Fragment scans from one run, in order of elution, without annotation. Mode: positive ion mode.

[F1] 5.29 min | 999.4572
mz <- c(111.044, 149.071, 155.070, 173.081, 193.097, 213.102, 217.107, 259.108, 365.170, 401.180)
i <- c(4121, 1624, 10000, 4375, 2739, 1542, 3899, 4785, 2778, 3010)

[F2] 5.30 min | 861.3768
mz <- c(111.044, 149.071, 155.070, 173.081, 193.097, 217.107, 219.076, 259.108, 365.170, 433.207)
i <- c(2507, 3977, 10000, 3025, 2930, 3943, 4526, 3706, 2837, 2090)

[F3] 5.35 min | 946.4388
mz <- c(111.044, 155.070, 156.074, 173.081, 217.107, 219.076, 261.133, 281.113, 433.207, 649.306)
i <- c(1802, 10000, 846, 2961, 3994, 4661, 922, 784, 2073, 798)

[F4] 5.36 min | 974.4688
mz <- c(111.044, 155.070, 156.074, 173.081, 217.107, 219.076, 261.133, 281.113, 433.207, 649.306)
i <- c(1760, 10000, 816, 3018, 4192, 4651, 985, 923, 2108, 1170)

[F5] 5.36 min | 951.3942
mz <- c(111.046, 155.070, 689.307, 759.355, 907.405, 908.427, 951.393)
i <- c(60, 206, 68, 64, 230, 104, 10000)

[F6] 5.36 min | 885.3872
mz <- c(83.050, 111.044, 155.070, 156.074, 173.081, 217.107, 219.076, 261.133, 389.180, 433.207)
i <- c(638, 1714, 10000, 913, 3179, 3586, 4412, 862, 1153, 1083)

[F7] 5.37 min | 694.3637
mz <- c(103.076, 111.044, 129.055, 155.070, 156.074, 173.081, 217.107, 433.207, 605.279, 649.307)
i <- c(1233, 2252, 903, 10000, 936, 3660, 3772, 1066, 724, 2080)

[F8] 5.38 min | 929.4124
mz <- c(111.044, 155.070, 156.074, 173.081, 217.107, 219.076, 261.133, 281.113, 433.207, 649.307)
i <- c(2036, 10000, 829, 2803, 3730, 4688, 792, 670, 1736, 683)

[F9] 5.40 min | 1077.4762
mz <- c(111.044, 149.071, 155.070, 173.081, 193.097, 217.107, 219.076, 259.107, 365.170, 433.206)
i <- c(2172, 3206, 10000, 2844, 2659, 3262, 3518, 3181, 1714, 1021)

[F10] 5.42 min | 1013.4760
mz <- c(111.044, 155.070, 173.081, 193.097, 217.107, 231.113, 251.080, 259.108, 303.134, 361.117)
i <- c(2195, 10000, 2319, 1503, 1982, 1416, 1017, 4343, 1421, 1202)

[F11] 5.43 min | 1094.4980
mz <- c(111.044, 149.071, 155.070, 173.081, 193.097, 217.107, 219.076, 259.108, 365.171, 433.206)
i <- c(2177, 3035, 10000, 2759, 2681, 3335, 3242, 3418, 1814, 1061)

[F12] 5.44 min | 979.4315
mz <- c(83.050, 111.044, 129.055, 155.070, 173.081, 185.081, 217.107, 229.107, 389.180, 401.181)
i <- c(1053, 4067, 1489, 10000, 6382, 1117, 3896, 974, 1050, 3333)

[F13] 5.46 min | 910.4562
mz <- c(83.050, 111.044, 155.070, 156.074, 173.081, 217.107, 261.133, 389.180, 433.207, 865.406)
i <- c(644, 1547, 10000, 912, 2257, 2499, 487, 568, 795, 1649)

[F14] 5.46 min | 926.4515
mz <- c(83.050, 111.044, 155.070, 156.074, 173.081, 217.107, 433.207, 865.406, 866.409, 909.433)
i <- c(612, 1538, 10000, 974, 2301, 2249, 610, 696, 546, 497)

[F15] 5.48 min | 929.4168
mz <- c(83.050, 111.044, 155.070, 156.074, 173.081, 217.107, 219.076, 261.133, 389.180, 433.206)
i <- c(602, 1742, 10000, 1221, 2551, 3237, 3403, 704, 560, 1316)

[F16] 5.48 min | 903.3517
mz <- c(83.050, 103.077, 111.046, 129.092, 155.070, 173.083, 217.107, 259.110, 433.214, 903.361)
i <- c(83, 258, 192, 87, 853, 270, 394, 154, 166, 10000)

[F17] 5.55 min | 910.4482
mz <- c(83.050, 111.044, 127.075, 129.055, 155.070, 156.074, 173.081, 217.107, 433.206, 865.406)
i <- c(728, 1783, 459, 440, 10000, 1104, 2477, 2175, 545, 807)

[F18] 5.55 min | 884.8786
mz <- c(111.044, 155.070, 156.074, 157.075, 173.081, 217.107, 452.180, 452.682, 453.183, 867.411)
i <- c(1637, 10000, 3098, 930, 1938, 1689, 4458, 2395, 900, 1643)

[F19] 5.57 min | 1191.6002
mz <- c(111.044, 123.081, 149.071, 155.070, 173.081, 217.107, 271.144, 433.206, 865.405, 866.408)
i <- c(1387, 2433, 1219, 10000, 2291, 2651, 1234, 779, 1870, 949)

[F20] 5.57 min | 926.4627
mz <- c(83.050, 111.044, 129.055, 155.070, 156.074, 173.081, 217.107, 261.133, 389.180, 433.206)
i <- c(664, 1737, 576, 10000, 680, 2905, 3145, 816, 786, 1299)

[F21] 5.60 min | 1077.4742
mz <- c(111.044, 149.071, 155.070, 173.081, 193.097, 217.107, 219.076, 259.107, 365.170, 433.207)
i <- c(2188, 2969, 10000, 2654, 2527, 3123, 3481, 3169, 1979, 994)

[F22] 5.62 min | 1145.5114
mz <- c(83.050, 111.044, 155.070, 156.074, 173.081, 217.107, 219.076, 261.133, 389.180, 433.207)
i <- c(677, 1799, 10000, 740, 2654, 3091, 3657, 605, 535, 1152)

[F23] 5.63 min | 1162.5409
mz <- c(83.050, 111.044, 155.070, 156.074, 173.081, 217.107, 219.076, 261.133, 433.207, 649.306)
i <- c(615, 1705, 10000, 801, 2666, 3154, 3760, 638, 1302, 580)

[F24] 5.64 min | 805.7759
mz <- c(111.044, 155.070, 173.081, 217.107, 270.315, 271.318)
i <- c(309, 1121, 397, 385, 10000, 1967)

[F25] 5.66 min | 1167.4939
mz <- c(103.076, 111.045, 114.093, 155.070, 156.075, 158.120, 173.083, 217.110, 251.083, 1167.493)
i <- c(425, 276, 517, 1860, 368, 706, 471, 490, 282, 10000)

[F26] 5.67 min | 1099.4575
mz <- c(83.050, 111.044, 149.072, 155.070, 173.083, 217.107, 219.077, 433.215, 951.410, 1099.457)
i <- c(185, 667, 207, 3560, 1236, 1115, 710, 450, 196, 10000)

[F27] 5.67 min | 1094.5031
mz <- c(111.044, 149.071, 155.070, 173.081, 193.097, 217.107, 219.076, 259.107, 365.170, 433.206)
i <- c(2219, 3269, 10000, 3052, 2676, 3499, 3757, 3855, 1982, 1190)

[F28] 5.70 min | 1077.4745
mz <- c(111.044, 149.071, 155.070, 173.081, 193.097, 217.107, 219.076, 259.107, 365.170, 433.206)
i <- c(2330, 3049, 10000, 2976, 2527, 3552, 3525, 3767, 2083, 1334)

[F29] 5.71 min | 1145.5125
mz <- c(83.050, 111.044, 155.070, 156.076, 173.081, 217.107, 219.076, 261.133, 433.206, 649.304)
i <- c(889, 1978, 10000, 865, 2671, 3337, 3433, 738, 1206, 628)

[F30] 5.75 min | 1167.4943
mz <- c(103.077, 111.046, 149.072, 155.070, 173.081, 217.111, 219.080, 1123.531, 1124.528, 1167.494)
i <- c(137, 213, 133, 804, 225, 193, 190, 171, 172, 10000)

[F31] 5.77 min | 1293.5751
mz <- c(111.044, 149.071, 155.070, 173.081, 193.097, 213.102, 217.107, 219.076, 259.107, 365.170)
i <- c(2089, 2708, 10000, 2708, 2072, 820, 2949, 2815, 2874, 1270)

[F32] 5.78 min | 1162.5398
mz <- c(111.044, 155.070, 156.074, 173.081, 217.107, 219.076, 261.133, 389.180, 433.206, 649.306)
i <- c(1830, 10000, 805, 2651, 3450, 4038, 775, 587, 1505, 647)

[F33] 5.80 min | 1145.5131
mz <- c(83.050, 111.044, 155.070, 156.074, 173.081, 217.107, 219.076, 261.133, 325.139, 433.206)
i <- c(714, 1963, 10000, 856, 2688, 3018, 3909, 634, 564, 1091)

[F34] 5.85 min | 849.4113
mz <- c(83.050, 101.060, 111.044, 129.055, 155.070, 156.074, 173.081, 217.107, 389.181, 433.207)
i <- c(806, 457, 2429, 982, 10000, 845, 4072, 2844, 912, 695)

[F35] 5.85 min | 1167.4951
mz <- c(83.050, 111.046, 127.077, 155.070, 173.081, 217.107, 251.080, 389.187, 433.216, 1167.492)
i <- c(732, 1577, 626, 10000, 2212, 2017, 1327, 587, 590, 3123)

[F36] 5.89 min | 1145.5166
mz <- c(83.050, 111.044, 129.055, 155.070, 156.074, 173.081, 217.107, 219.076, 261.133, 433.207)
i <- c(693, 1794, 525, 10000, 1368, 2441, 2844, 2766, 698, 1294)

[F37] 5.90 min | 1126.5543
mz <- c(83.050, 111.044, 127.076, 129.055, 155.070, 156.074, 173.081, 217.107, 389.180, 433.207)
i <- c(695, 1490, 429, 495, 10000, 903, 2251, 2173, 417, 482)

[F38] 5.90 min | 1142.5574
mz <- c(83.050, 111.044, 127.076, 129.055, 155.070, 156.074, 173.081, 217.107, 389.181, 433.207)
i <- c(698, 1600, 456, 440, 10000, 878, 2489, 2046, 399, 505)

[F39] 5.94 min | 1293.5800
mz <- c(111.044, 149.071, 155.070, 156.074, 173.081, 193.097, 217.107, 219.076, 259.108, 365.171)
i <- c(2163, 2703, 10000, 781, 2476, 2255, 2681, 2744, 3032, 1431)

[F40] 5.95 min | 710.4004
mz <- c(89.060, 103.076, 147.101, 155.070, 169.035, 173.081, 195.050, 217.107, 221.066, 225.043)
i <- c(977, 10000, 2783, 2384, 869, 707, 3210, 724, 1082, 1138)

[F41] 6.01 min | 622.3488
mz <- c(89.060, 103.076, 147.102, 155.070, 169.035, 173.081, 183.050, 195.050, 221.066, 225.043)
i <- c(773, 10000, 2705, 1862, 667, 676, 942, 2832, 983, 882)

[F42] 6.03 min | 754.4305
mz <- c(89.060, 103.076, 111.044, 133.086, 147.102, 155.070, 173.081, 217.107, 219.076, 397.212)
i <- c(1715, 10000, 1653, 1154, 3059, 7505, 2566, 2781, 1384, 2036)

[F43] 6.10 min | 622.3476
mz <- c(89.060, 103.076, 111.044, 147.047, 147.102, 155.070, 173.081, 217.107, 237.079, 285.010)
i <- c(977, 10000, 657, 1272, 2542, 2449, 867, 948, 1436, 734)

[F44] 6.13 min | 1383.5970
mz <- c(83.050, 111.045, 155.070, 156.075, 173.082, 217.107, 219.078, 220.080, 339.292, 1383.594)
i <- c(281, 363, 3765, 778, 768, 308, 714, 257, 315, 10000)

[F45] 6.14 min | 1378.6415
mz <- c(83.050, 111.044, 155.070, 156.074, 173.081, 217.107, 219.076, 261.133, 389.180, 433.207)
i <- c(679, 1759, 10000, 695, 2502, 2915, 3525, 576, 487, 1013)

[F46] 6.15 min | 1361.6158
mz <- c(83.050, 111.044, 155.070, 156.074, 173.081, 217.107, 219.076, 261.133, 389.181, 433.207)
i <- c(771, 1864, 10000, 697, 2434, 2693, 3196, 578, 547, 995)

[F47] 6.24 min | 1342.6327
mz <- c(83.050, 111.044, 127.075, 129.055, 155.070, 156.074, 173.081, 217.107, 389.181, 433.206)
i <- c(732, 1494, 427, 488, 10000, 944, 2279, 1945, 423, 444)

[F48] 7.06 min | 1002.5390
mz <- c(89.060, 103.076, 147.102, 155.070, 173.081, 283.030, 285.009, 297.046, 298.046, 299.043)
i <- c(1071, 10000, 2021, 2708, 836, 2440, 3083, 9927, 2612, 846)

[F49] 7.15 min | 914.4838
mz <- c(89.060, 103.076, 147.102, 155.070, 173.081, 283.030, 285.010, 297.046, 298.046, 299.043)
i <- c(850, 9326, 1788, 2705, 839, 1876, 2136, 10000, 2639, 764)

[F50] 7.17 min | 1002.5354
mz <- c(89.060, 103.076, 147.102, 155.070, 268.978, 283.030, 285.009, 297.046, 298.047, 299.043)
i <- c(981, 10000, 1786, 2196, 828, 2568, 2932, 9824, 2483, 823)

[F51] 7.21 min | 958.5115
mz <- c(89.060, 103.076, 147.102, 155.070, 268.978, 283.030, 285.009, 297.046, 298.046, 299.044)
i <- c(1011, 8882, 1942, 2003, 663, 2250, 2551, 10000, 2441, 670)

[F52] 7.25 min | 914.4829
mz <- c(89.060, 103.076, 133.086, 147.102, 155.070, 173.081, 283.030, 285.009, 297.046, 298.046)
i <- c(1058, 8535, 699, 1858, 2153, 629, 2421, 2184, 10000, 2639)

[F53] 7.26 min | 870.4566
mz <- c(89.060, 103.076, 147.101, 155.070, 173.081, 283.030, 285.010, 297.046, 298.046, 299.044)
i <- c(1042, 8267, 1469, 1893, 564, 2030, 2046, 10000, 2773, 759)

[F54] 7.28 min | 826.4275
mz <- c(89.060, 103.076, 147.047, 147.101, 155.070, 283.030, 285.009, 297.046, 298.046, 299.042)
i <- c(1390, 10000, 780, 1887, 2395, 1554, 1489, 8955, 2700, 867)

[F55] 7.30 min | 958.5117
mz <- c(103.076, 111.044, 147.101, 155.070, 173.081, 217.107, 283.030, 285.009, 297.046, 298.046)
i <- c(10000, 1539, 2200, 6763, 1830, 1649, 1959, 2153, 9395, 2485)

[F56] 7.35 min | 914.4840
mz <- c(89.060, 103.076, 147.047, 147.102, 155.070, 283.030, 285.009, 297.046, 298.047, 301.040)
i <- c(1050, 10000, 643, 2012, 1765, 1827, 2013, 9458, 2460, 696)

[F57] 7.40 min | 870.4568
mz <- c(103.076, 111.044, 147.102, 155.070, 173.081, 217.107, 283.030, 285.010, 297.046, 298.046)
i <- c(10000, 1362, 1750, 6611, 1591, 1565, 2035, 1711, 9419, 2661)

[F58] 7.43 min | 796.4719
mz <- c(89.060, 103.076, 133.086, 147.047, 147.102, 155.070, 221.084, 239.095, 240.095, 796.473)
i <- c(1488, 10000, 764, 934, 2549, 523, 518, 3003, 634, 554)

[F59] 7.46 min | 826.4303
mz <- c(89.060, 103.076, 133.086, 147.102, 155.070, 283.030, 285.010, 297.046, 298.047, 299.043)
i <- c(1287, 10000, 876, 2230, 1921, 1682, 1533, 9194, 2761, 841)

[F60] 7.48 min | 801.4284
mz <- c(103.076, 111.044, 133.086, 147.047, 147.101, 155.070, 173.081, 217.107, 281.247, 801.427)
i <- c(2849, 250, 267, 236, 634, 727, 307, 288, 282, 10000)

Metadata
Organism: Homo sapiens
Instrument: Q Exactive
Preparation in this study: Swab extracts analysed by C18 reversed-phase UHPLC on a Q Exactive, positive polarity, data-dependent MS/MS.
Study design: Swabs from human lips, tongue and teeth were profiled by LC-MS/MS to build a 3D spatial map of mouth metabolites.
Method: C18 RP-UHPLC, Q Exactive, positive mode
Material: mouth swab
Study: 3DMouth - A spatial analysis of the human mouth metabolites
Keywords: Human, Swab, Mouth, Teeth
